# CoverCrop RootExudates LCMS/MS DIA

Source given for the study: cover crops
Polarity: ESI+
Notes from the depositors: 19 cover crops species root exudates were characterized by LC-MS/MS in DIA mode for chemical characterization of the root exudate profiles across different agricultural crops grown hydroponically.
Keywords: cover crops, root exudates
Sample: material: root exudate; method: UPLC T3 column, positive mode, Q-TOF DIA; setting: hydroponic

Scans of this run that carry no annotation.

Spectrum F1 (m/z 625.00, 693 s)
strong (>30%): 413.324 457.350 501.376 525.349 545.402 589.428
medium (5-30%): 160.076 201.047 257.107 279.094 458.353 502.380 525.851 546.405

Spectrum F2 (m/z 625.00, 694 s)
strong (>30%): 160.076 201.047 257.108 279.094 413.323 457.350 501.376 525.350 525.852 545.402 589.427
medium (5-30%): 256.101 458.354 502.379

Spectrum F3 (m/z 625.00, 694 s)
strong (>30%): 160.076 201.047 256.101 257.107 279.093 413.324 457.350 501.376 525.349 525.851 545.402
medium (5-30%): 344.330 443.333 589.428

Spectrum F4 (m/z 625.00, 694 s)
strong (>30%): 160.076 201.047 256.100 257.107 279.093 413.325 457.349 501.376 525.350 525.851 545.403
medium (5-30%): 120.081 344.331 443.336

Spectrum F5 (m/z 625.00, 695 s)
strong (>30%): 160.076 201.047 256.101 257.108 279.095 413.324 443.334 457.349 501.377 525.349 525.852
medium (5-30%): 296.238 344.332 545.402

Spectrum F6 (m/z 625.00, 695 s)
strong (>30%): 160.076 201.047 256.100 257.107 279.094 296.237 413.324 457.349 501.376 525.349 525.851
medium (5-30%): 100.076 344.331 443.334

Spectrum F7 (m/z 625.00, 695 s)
strong (>30%): 100.076 160.076 201.047 256.100 257.107 279.094 296.237 344.332 413.323 443.334 457.350 501.376 525.349 525.850

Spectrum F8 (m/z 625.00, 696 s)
strong (>30%): 160.076 201.047 256.100 257.107 279.093 457.349 525.349 525.851 612.556
medium (5-30%): 100.076 296.237 344.330 413.323 443.335

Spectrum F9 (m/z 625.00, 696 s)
strong (>30%): 160.076 201.047 256.099 257.107 279.094 525.351
medium (5-30%): 255.093 258.112 282.222 296.238 413.324 443.335 457.348 612.557

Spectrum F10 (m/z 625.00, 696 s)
strong (>30%): 160.076 256.099 257.107
medium (5-30%): 201.047 255.093 258.111 279.095 282.222 296.238 414.298 443.334 525.349 545.272 612.558

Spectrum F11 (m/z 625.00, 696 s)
strong (>30%): 160.076 256.100 257.107 414.296
medium (5-30%): 201.047 255.093 258.111 279.094 282.222 296.237 443.334 457.349 466.536 545.272

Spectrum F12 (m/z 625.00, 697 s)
strong (>30%): 160.076 256.100 257.107 282.221 414.295 545.273
medium (5-30%): 201.047 255.093 258.111 279.094 296.237 344.331 443.334 466.534
